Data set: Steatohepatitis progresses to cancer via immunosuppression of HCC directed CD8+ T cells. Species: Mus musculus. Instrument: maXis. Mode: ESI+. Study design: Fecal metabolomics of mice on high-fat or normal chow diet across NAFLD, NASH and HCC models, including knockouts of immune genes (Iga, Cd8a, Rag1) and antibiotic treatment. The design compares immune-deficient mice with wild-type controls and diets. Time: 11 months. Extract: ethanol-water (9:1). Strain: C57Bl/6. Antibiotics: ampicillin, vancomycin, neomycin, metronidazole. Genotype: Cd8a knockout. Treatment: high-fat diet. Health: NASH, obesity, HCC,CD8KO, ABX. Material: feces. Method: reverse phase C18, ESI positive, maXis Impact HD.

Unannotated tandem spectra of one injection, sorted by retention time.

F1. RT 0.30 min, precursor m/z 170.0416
83.0211 | 4 / 84.9586 | 2 / 96.0668 | 2 / 98.0600 | 2 /
104.0658 | 2 / 110.0064 | 1 / 124.0913 | 2 / 124.9816 | 2 /
125.0704 | 5 / 144.1654 | 1 / 147.9946 | 2 / 151.0472 | 11 /
151.9860 | 2 / 152.0292 | 32 / 153.0171 | 2 / 153.0347 | 4 /
154.0320 | 2 / 170.0398 | 100

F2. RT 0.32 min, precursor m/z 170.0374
84.9591 | 7 / 96.0667 | 2 / 102.9735 | 2 / 111.0923 | 3 /
114.0529 | 2 / 124.1115 | 1 / 125.0704 | 10 / 125.9852 | 5 /
128.0210 | 2 / 130.0237 | 3 / 133.8884 | 3 / 140.0070 | 3 /
142.0349 | 2 / 142.1381 | 1 / 143.9976 | 10 / 147.0178 | 2 /
151.0477 | 14 / 151.9843 | 3 / 152.0312 | 40 / 153.0270 | 3 /
160.0494 | 1 / 162.0081 | 6 / 162.0775 | 5 / 165.0340 | 6 /
170.0389 | 100

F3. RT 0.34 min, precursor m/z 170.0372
84.9590 | 43 / 86.9563 | 3 / 100.0721 | 7 / 100.9875 | 6 /
102.9696 | 7 / 110.0083 | 6 / 120.9768 | 10 / 124.0258 | 4 /
124.0743 | 6 / 124.0969 | 8 / 125.0718 | 10 / 125.9878 | 15 /
126.0739 | 4 / 128.0220 | 6 / 129.0042 | 6 / 129.9728 | 5 /
137.0366 | 5 / 138.9921 | 4 / 142.0355 | 6 / 143.9974 | 7 /
144.0395 | 3 / 147.8765 | 3 / 148.9768 | 4 / 151.0486 | 9 /
151.0865 | 4 / 152.0095 | 7 / 152.0300 | 49 / 152.0718 | 3 /
153.0249 | 4 / 155.0089 | 8 / 158.0315 | 7 / 162.0058 | 6 /
165.0387 | 15 / 165.9983 | 4 / 166.9892 | 11 / 170.0374 | 100

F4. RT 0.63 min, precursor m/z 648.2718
86.0956 | 8 / 130.0516 | 4 / 132.1022 | 100 / 133.1049 | 6 /
148.0615 | 5 / 195.0765 | 2 / 241.0835 | 15 / 242.0854 | 2 /
259.0926 | 76 / 260.0954 | 6 / 390.1873 | 50 / 391.1878 | 9 /
517.1754 | 18 / 518.1777 | 4

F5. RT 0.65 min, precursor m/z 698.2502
119.0510 | 2 / 123.0437 | 4 / 132.1035 | 2 / 136.0764 | 23 /
147.0435 | 4 / 165.0554 | 28 / 166.0585 | 2 / 182.0819 | 100 /
183.0844 | 10 / 213.0885 | 2 / 241.0823 | 4 / 259.0925 | 21 /
260.0957 | 3 / 440.1666 | 37 / 441.1683 | 7 / 517.1794 | 7

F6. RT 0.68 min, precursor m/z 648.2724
86.0963 | 6 / 130.0496 | 5 / 132.1026 | 100 / 133.1051 | 8 /
148.0612 | 4 / 241.0829 | 11 / 259.0935 | 92 / 260.0964 | 9 /
390.1880 | 85 / 391.1909 | 13 / 392.1935 | 2 / 517.1770 | 26 /
518.1822 | 6

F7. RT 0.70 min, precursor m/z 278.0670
84.0433 | 59 / 85.0421 | 15 / 100.0243 | 10 / 106.0401 | 9 /
109.1022 | 12 / 110.0682 | 8 / 116.0725 | 8 / 120.0353 | 9 /
129.1026 | 17 / 130.0504 | 39 / 130.0842 | 16 / 131.0464 | 15 /
132.1010 | 19 / 133.1064 | 8 / 140.0032 | 12 / 146.0613 | 11 /
148.0627 | 42 / 149.0628 | 19 / 186.0082 | 14 / 195.0773 | 10 /
195.1110 | 10 / 223.0390 | 9 / 229.0511 | 9 / 231.1139 | 27 /
241.0804 | 59 / 242.0612 | 8 / 249.1650 | 12 / 253.0608 | 11 /
254.0515 | 8 / 259.0939 | 100 / 259.1857 | 10 / 260.0982 | 45 /
261.0756 | 8 / 271.0583 | 20 / 276.1623 | 8 / 278.0662 | 16

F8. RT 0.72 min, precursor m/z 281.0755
84.0465 | 6 / 95.0851 | 6 / 97.0984 | 8 / 109.1070 | 4 /
113.0931 | 4 / 114.0596 | 5 / 121.1005 | 4 / 124.0014 | 4 /
132.1024 | 13 / 146.0214 | 4 / 150.0809 | 8 / 151.0443 | 6 /
156.0615 | 4 / 158.0621 | 4 / 167.1401 | 5 / 169.1197 | 4 /
175.0951 | 4 / 182.0948 | 6 / 185.1508 | 6 / 187.1080 | 12 /
188.0272 | 4 / 198.0255 | 4 / 205.0107 | 5 / 205.1996 | 5 /
222.0208 | 4 / 225.1845 | 4 / 229.0596 | 5 / 237.0566 | 4 /
241.0839 | 10 / 256.0267 | 5 / 261.1021 | 5 / 262.1083 | 6 /
264.0872 | 5 / 273.1123 | 4 / 279.2302 | 5 / 281.0765 | 100

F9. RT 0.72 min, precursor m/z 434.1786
84.0446 | 14 / 103.0580 | 4 / 118.0890 | 5 / 125.0208 | 5 /
126.0567 | 6 / 127.0430 | 5 / 129.1050 | 14 / 130.0503 | 26 /
130.0860 | 33 / 132.1025 | 9 / 144.0637 | 6 / 147.1127 | 4 /
148.0587 | 6 / 150.0636 | 4 / 154.0500 | 5 / 162.0848 | 5 /
175.1073 | 50 / 176.0927 | 100 / 177.0948 | 9 / 187.0889 | 4 /
199.1134 | 6 / 200.0922 | 4 / 229.0495 | 5 / 232.0985 | 4 /
232.1270 | 5 / 241.0834 | 6 / 255.1685 | 5 / 256.0846 | 10 /
259.1005 | 10 / 271.1580 | 6 / 303.1606 | 4 / 305.1407 | 4 /
338.1806 | 4 / 344.1032 | 4 / 405.0599 | 6 / 432.2420 | 11

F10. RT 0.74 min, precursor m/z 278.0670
83.0876 | 13 / 83.9766 | 11 / 84.0434 | 43 / 88.0386 | 21 /
116.0735 | 13 / 129.0721 | 13 / 129.1024 | 32 / 130.0505 | 51 /
132.0168 | 11 / 140.0035 | 12 / 144.0630 | 16 / 145.0625 | 16 /
147.1095 | 11 / 148.0614 | 39 / 157.0914 | 13 / 159.1117 | 19 /
166.0512 | 18 / 176.0259 | 22 / 188.0482 | 11 / 202.0928 | 19 /
204.0167 | 11 / 206.0327 | 22 / 211.0437 | 13 / 213.0830 | 25 /
214.0887 | 25 / 216.1141 | 11 / 241.0502 | 11 / 241.0817 | 56 /
242.0854 | 15 / 255.0674 | 22 / 258.1311 | 24 / 259.0917 | 100 /
260.0941 | 56 / 263.2452 | 11 / 276.1465 | 16 / 278.0639 | 19

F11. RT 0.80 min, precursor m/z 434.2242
84.0448 | 11 / 126.0539 | 13 / 130.0491 | 10 / 130.0643 | 8 /
144.0667 | 10 / 145.0508 | 13 / 148.0617 | 10 / 168.0671 | 13 /
175.1198 | 12 / 185.0946 | 14 / 201.1278 | 15 / 207.0986 | 13 /
213.1289 | 10 / 215.1438 | 13 / 217.1159 | 14 / 229.1194 | 12 /
232.1220 | 20 / 233.1485 | 23 / 238.0814 | 8 / 241.0795 | 8 /
245.1092 | 8 / 256.0811 | 22 / 259.0923 | 23 / 260.1198 | 13 /
267.0008 | 8 / 272.1776 | 7 / 283.1053 | 8 / 319.1606 | 10 /
321.1571 | 10 / 338.0603 | 10 / 352.0838 | 14 / 356.1996 | 8 /
363.0877 | 9 / 371.7022 | 8 / 432.2334 | 9 / 434.2248 | 100

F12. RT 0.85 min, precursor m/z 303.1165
84.0785 | 7 / 86.0935 | 5 / 102.0555 | 4 / 113.0711 | 5 /
116.0711 | 30 / 127.0877 | 6 / 130.0461 | 7 / 140.0809 | 5 /
147.0836 | 5 / 148.0601 | 4 / 152.0360 | 5 / 155.0444 | 4 /
157.0991 | 4 / 158.0942 | 5 / 159.1143 | 6 / 162.0746 | 4 /
172.0536 | 14 / 174.0714 | 85 / 175.0623 | 4 / 176.0680 | 4 /
183.1144 | 9 / 186.0885 | 15 / 187.1066 | 10 / 203.1000 | 5 /
215.1042 | 11 / 229.1176 | 8 / 235.1202 | 4 / 243.0978 | 11 /
261.1039 | 5 / 283.1352 | 8 / 286.1352 | 7 / 287.1364 | 4 /
293.1555 | 4 / 301.1115 | 5 / 301.1477 | 6 / 303.1144 | 100

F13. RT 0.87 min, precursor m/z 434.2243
114.0541 | 7 / 130.0864 | 6 / 138.0202 | 6 / 140.0635 | 6 /
144.0681 | 6 / 145.0624 | 6 / 154.0379 | 5 / 156.0779 | 8 /
173.0952 | 5 / 178.0976 | 6 / 188.0607 | 5 / 199.0757 | 6 /
201.1311 | 6 / 203.1031 | 6 / 204.0968 | 6 / 217.1225 | 16 /
224.1044 | 6 / 231.1003 | 6 / 232.1231 | 7 / 233.1481 | 7 /
241.0842 | 6 / 244.9877 | 5 / 256.0895 | 8 / 257.0775 | 6 /
268.0242 | 8 / 271.2152 | 5 / 272.1756 | 5 / 285.1289 | 6 /
304.1481 | 5 / 337.1725 | 6 / 398.2016 | 16 / 399.1925 | 6 /
425.1093 | 8 / 432.2112 | 16 / 432.2475 | 8 / 434.2242 | 100

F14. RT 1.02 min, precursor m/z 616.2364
96.0450 | 9 / 126.0555 | 48 / 127.0578 | 6 / 138.0567 | 16 /
144.0646 | 30 / 145.0511 | 10 / 150.0572 | 5 / 161.0897 | 7 /
168.0670 | 20 / 186.0759 | 74 / 187.0848 | 6 / 190.0549 | 8 /
204.0868 | 100 / 205.0968 | 12 / 215.0563 | 6 / 233.0993 | 8 /
251.1062 | 69 / 252.1097 | 7 / 271.0852 | 6 / 274.0928 | 29 /
275.0938 | 11 / 278.1308 | 7 / 289.0916 | 6 / 292.1057 | 24 /
301.0572 | 6 / 325.1130 | 9 / 345.1845 | 7 / 366.1385 | 97 /
367.1364 | 18 / 454.1277 | 7 / 454.1862 | 82 / 455.1819 | 17 /
456.1886 | 9 / 594.8400 | 6 / 614.2454 | 5 / 616.2344 | 29

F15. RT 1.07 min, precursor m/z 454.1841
96.0455 | 4 / 126.0545 | 29 / 132.0459 | 8 / 133.0320 | 6 /
138.0545 | 21 / 139.0638 | 4 / 144.0651 | 27 / 145.0681 | 5 /
150.0569 | 11 / 163.0970 | 5 / 168.0719 | 9 / 181.1021 | 5 /
186.0784 | 33 / 190.0526 | 9 / 202.0135 | 4 / 203.7998 | 5 /
204.0887 | 100 / 205.0853 | 4 / 209.1481 | 4 / 217.1132 | 5 /
237.1058 | 4 / 249.1079 | 5 / 251.1067 | 93 / 252.1082 | 9 /
256.0715 | 4 / 329.1165 | 8 / 330.1270 | 4 / 338.1464 | 7 /
360.1668 | 4 / 387.1241 | 4 / 410.1516 | 4 / 411.6691 | 4 /
436.1768 | 7 / 452.1615 | 5 / 452.2271 | 5 / 454.1887 | 33

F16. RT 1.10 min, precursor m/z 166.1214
84.0416 | 5 / 84.0807 | 31 / 86.0943 | 35 / 87.0860 | 5 /
102.9694 | 4 / 107.9783 | 5 / 110.0717 | 5 / 112.0870 | 19 /
117.0739 | 11 / 120.0831 | 5 / 122.9588 | 4 / 125.9492 | 7 /
125.9865 | 17 / 126.9746 | 6 / 129.1015 | 46 / 130.0874 | 71 /
138.0629 | 5 / 138.0890 | 7 / 138.1042 | 7 / 145.9282 | 5 /
147.1131 | 99 / 148.9723 | 5 / 149.0481 | 4 / 149.0645 | 8 /
157.0980 | 6 / 157.1336 | 27 / 158.0952 | 7 / 162.0092 | 6 /
166.1199 | 100

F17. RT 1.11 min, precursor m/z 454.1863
97.0279 | 6 / 117.0594 | 3 / 125.0714 | 4 / 126.0560 | 58 /
127.0371 | 3 / 128.0627 | 3 / 134.0646 | 4 / 136.0781 | 10 /
138.0552 | 12 / 144.0665 | 23 / 145.0700 | 3 / 150.0550 | 5 /
157.0988 | 5 / 161.0928 | 5 / 168.0700 | 8 / 177.0859 | 5 /
183.0505 | 5 / 186.0764 | 35 / 187.1045 | 4 / 204.0863 | 100 /
205.0901 | 4 / 214.0373 | 3 / 232.0974 | 3 / 233.1031 | 4 /
245.1065 | 3 / 251.1061 | 80 / 252.1064 | 8 / 259.0986 | 3 /
265.0608 | 4 / 276.0227 | 4 / 301.1375 | 3 / 343.2095 | 3 /
375.1271 | 4 / 436.1570 | 3 / 452.1383 | 5 / 454.1891 | 19

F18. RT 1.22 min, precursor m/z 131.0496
84.9582 | 20 / 86.0961 | 19 / 87.0998 | 4 / 103.0532 | 100 /
120.9803 | 4 / 131.0504 | 31

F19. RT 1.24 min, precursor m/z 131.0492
84.0806 | 4 / 84.9594 | 6 / 86.0961 | 21 / 90.0566 | 3 /
90.9464 | 4 / 92.0368 | 3 / 95.0467 | 4 / 103.0555 | 100 /
104.0568 | 5 / 105.0435 | 5 / 106.0799 | 4 / 120.9474 | 4 /
131.0494 | 40

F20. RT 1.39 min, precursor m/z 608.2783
85.0473 | 2 / 92.9697 | 4 / 126.0554 | 14 / 127.0411 | 6 /
138.0582 | 8 / 144.0666 | 8 / 186.0764 | 8 / 187.0789 | 5 /
187.1079 | 6 / 197.0389 | 2 / 204.0874 | 24 / 205.0272 | 4 /
217.1189 | 100 / 218.1245 | 9 / 223.0535 | 3 / 274.0975 | 3 /
284.1216 | 2 / 288.1198 | 3 / 299.2152 | 2 / 329.1046 | 3 /
353.0840 | 4 / 387.1864 | 3 / 389.2324 | 4 / 391.2557 | 3 /
403.1837 | 8 / 404.2231 | 3 / 405.1974 | 53 / 406.2026 | 10 /
407.2034 | 6 / 423.6851 | 2 / 457.1495 | 3 / 527.2076 | 2 /
588.4199 | 3 / 605.2441 | 3 / 605.3414 | 4 / 608.2780 | 24

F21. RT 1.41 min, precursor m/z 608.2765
117.0729 | 3 / 126.0546 | 10 / 132.0101 | 3 / 138.0392 | 3 /
138.0552 | 7 / 144.0674 | 14 / 163.0588 | 4 / 167.0883 | 5 /
168.0654 | 7 / 172.1140 | 3 / 186.0791 | 18 / 188.0540 | 6 /
199.1036 | 4 / 204.0868 | 24 / 205.0909 | 5 / 217.1181 | 100 /
218.1209 | 10 / 224.0644 | 4 / 245.1142 | 4 / 257.1271 | 3 /
274.0918 | 6 / 326.1582 | 4 / 334.1640 | 4 / 367.1024 | 3 /
372.1407 | 3 / 387.1491 | 3 / 387.1836 | 4 / 392.1685 | 7 /
398.2178 | 3 / 405.1960 | 65 / 406.1990 | 12 / 505.6543 | 3 /
563.3005 | 4 / 605.2408 | 5 / 606.2522 | 9 / 608.2750 | 46

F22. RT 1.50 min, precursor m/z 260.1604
83.0587 | 9 / 84.0436 | 18 / 84.0797 | 42 / 86.0957 | 26 /
101.1083 | 7 / 118.0840 | 6 / 127.0485 | 7 / 129.1049 | 13 /
130.0867 | 10 / 131.0797 | 6 / 132.1017 | 8 / 136.0730 | 7 /
141.0670 | 7 / 142.0568 | 6 / 145.0483 | 6 / 147.0759 | 8 /
147.1121 | 11 / 175.1186 | 10 / 176.1248 | 5 / 185.0798 | 6 /
196.1457 | 20 / 197.1308 | 29 / 198.1299 | 11 / 210.1199 | 5 /
215.1465 | 7 / 217.0918 | 7 / 222.1328 | 6 / 227.1259 | 7 /
242.1504 | 100 / 243.1316 | 73 / 244.1416 | 9 / 258.1486 | 12 /
260.1643 | 66

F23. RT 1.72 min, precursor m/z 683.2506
116.0709 | 75 / 117.0750 | 5 / 181.0609 | 8 / 199.0725 | 4 /
209.0557 | 3 / 227.0664 | 7 / 231.0958 | 3 / 342.1301 | 100 /
343.1330 | 18 / 343.1960 | 2 / 344.1405 | 2 / 344.1807 | 3 /
683.2521 | 11

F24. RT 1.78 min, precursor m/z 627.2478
121.0273 | 14 / 122.0309 | 5 / 126.0535 | 5 / 138.0558 | 6 /
144.0654 | 10 / 146.1700 | 4 / 161.0943 | 7 / 166.0501 | 5 /
167.0353 | 10 / 171.0779 | 4 / 179.0342 | 3 / 181.1069 | 3 /
182.0440 | 3 / 184.0596 | 4 / 186.0766 | 13 / 189.0871 | 5 /
197.0435 | 19 / 204.0874 | 25 / 214.0685 | 10 / 215.0581 | 6 /
217.1203 | 5 / 233.0652 | 4 / 241.0816 | 3 / 269.1363 | 4 /
271.1049 | 3 / 274.0265 | 4 / 274.0923 | 100 / 275.0933 | 14 /
292.1019 | 49 / 293.1059 | 3 / 306.1605 | 7 / 348.1720 | 4 /
495.1856 | 7 / 509.2445 | 4 / 510.2506 | 5 / 624.2589 | 4

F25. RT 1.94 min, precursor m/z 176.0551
75.0245 | 10 / 87.0267 | 18 / 88.0304 | 7 / 91.0532 | 19 /
98.0641 | 8 / 99.0446 | 30 / 107.0485 | 12 / 114.0377 | 21 /
114.0661 | 17 / 115.0201 | 23 / 115.0536 | 27 / 116.0735 | 11 /
118.0425 | 8 / 118.0648 | 16 / 121.0093 | 9 / 122.0629 | 10 /
123.0709 | 10 / 129.0566 | 13 / 130.0641 | 21 / 131.0452 | 8 /
132.0468 | 10 / 132.0792 | 100 / 133.0847 | 10 / 136.0581 | 56 /
137.0658 | 23 / 145.0631 | 7 / 146.0606 | 54 / 147.0284 | 9 /
147.0612 | 7 / 147.0921 | 22 / 153.0519 | 54 / 158.0595 | 20 /
159.0612 | 14 / 160.0438 | 79 / 162.0370 | 9 / 164.0560 | 8

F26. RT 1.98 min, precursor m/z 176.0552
75.0275 | 12 / 81.0570 | 12 / 87.0276 | 17 / 94.0621 | 6 /
99.0432 | 13 / 103.0538 | 11 / 106.0681 | 9 / 107.0499 | 16 /
114.0375 | 17 / 114.0651 | 10 / 115.0209 | 22 / 115.0575 | 7 /
117.0570 | 17 / 118.0411 | 11 / 118.0697 | 8 / 119.0494 | 17 /
121.0116 | 8 / 129.1053 | 7 / 130.0654 | 24 / 131.0728 | 8 /
132.0808 | 100 / 133.0339 | 6 / 134.0620 | 16 / 136.0328 | 7 /
136.0581 | 40 / 137.0620 | 23 / 147.0288 | 10 / 147.0914 | 19 /
153.0525 | 42 / 154.0546 | 6 / 158.0586 | 29 / 159.0659 | 18 /
160.0425 | 43 / 160.0807 | 7 / 161.0450 | 6 / 165.0632 | 11

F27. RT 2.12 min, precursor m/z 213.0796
87.0251 | 22 / 89.0428 | 9 / 101.0581 | 7 / 106.0647 | 50 /
110.0737 | 8 / 114.0368 | 15 / 115.0214 | 33 / 118.0628 | 8 /
129.1041 | 8 / 130.0669 | 8 / 132.0800 | 15 / 133.0315 | 17 /
136.0780 | 6 / 143.1178 | 14 / 146.0603 | 12 / 147.0859 | 7 /
157.0759 | 34 / 160.0433 | 100 / 163.0879 | 70 / 164.0742 | 14 /
164.0913 | 14 / 167.0767 | 10 / 173.0778 | 11 / 174.0808 | 6 /
175.0854 | 16 / 175.1229 | 9 / 177.2216 | 6 / 182.0711 | 17 /
187.1423 | 8 / 190.0795 | 10 / 191.0807 | 44 / 192.0671 | 9 /
192.1142 | 7 / 196.0843 | 16 / 201.0650 | 10 / 209.0902 | 12

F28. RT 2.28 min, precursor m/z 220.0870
87.0264 | 80 / 88.0301 | 9 / 106.0651 | 100 / 107.0692 | 12 /
110.0681 | 9 / 114.0372 | 43 / 114.0589 | 9 / 115.0216 | 47 /
120.0835 | 12 / 132.0809 | 15 / 133.0312 | 31 / 133.0852 | 9 /
147.0897 | 12 / 151.0846 | 9 / 157.0763 | 39 / 160.0433 | 94 /
161.0464 | 17 / 161.0776 | 9 / 164.0722 | 40 / 173.0745 | 10 /
174.0553 | 14 / 175.0875 | 29 / 177.1026 | 81 / 180.0914 | 23 /
182.0606 | 13 / 183.0759 | 9 / 192.0574 | 12 / 192.1125 | 10 /
197.0819 | 29 / 199.1290 | 11 / 201.0666 | 26 / 203.0922 | 35 /
205.0987 | 49 / 209.0909 | 31 / 211.0823 | 15 / 220.0854 | 20

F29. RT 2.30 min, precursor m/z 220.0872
87.0263 | 45 / 89.0426 | 5 / 106.0652 | 70 / 107.0695 | 5 /
114.0367 | 11 / 115.0211 | 49 / 116.0730 | 5 / 132.0819 | 6 /
133.0319 | 7 / 146.0587 | 7 / 151.0898 | 8 / 157.0777 | 27 /
160.0434 | 100 / 161.0454 | 12 / 161.0824 | 6 / 164.0720 | 8 /
165.0689 | 6 / 173.0749 | 7 / 174.1046 | 7 / 175.0884 | 21 /
177.1025 | 76 / 178.1054 | 11 / 180.0900 | 13 / 192.0658 | 9 /
192.1131 | 16 / 194.0909 | 9 / 197.0834 | 17 / 198.0901 | 6 /
201.0659 | 8 / 203.0937 | 12 / 205.0971 | 32 / 209.0929 | 51 /
210.0938 | 10 / 211.0855 | 6 / 218.1332 | 5 / 220.0881 | 17

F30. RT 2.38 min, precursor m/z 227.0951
85.0284 | 16 / 87.0261 | 45 / 106.0661 | 47 / 110.0741 | 21 /
112.0760 | 9 / 115.0206 | 42 / 115.0548 | 31 / 116.0252 | 14 /
129.1030 | 12 / 130.0526 | 22 / 132.0824 | 23 / 133.0346 | 38 /
133.0830 | 13 / 138.0785 | 20 / 141.1525 | 9 / 143.9623 | 11 /
146.0628 | 29 / 147.0919 | 12 / 148.0771 | 11 / 157.0764 | 44 /
161.0799 | 27 / 163.1110 | 16 / 164.0544 | 21 / 170.0602 | 17 /
174.1053 | 13 / 175.0860 | 53 / 181.0856 | 11 / 183.0921 | 14 /
192.1132 | 58 / 193.1212 | 10 / 197.1637 | 12 / 204.0502 | 9 /
204.0932 | 53 / 209.0762 | 17 / 209.1289 | 13 / 227.0957 | 100
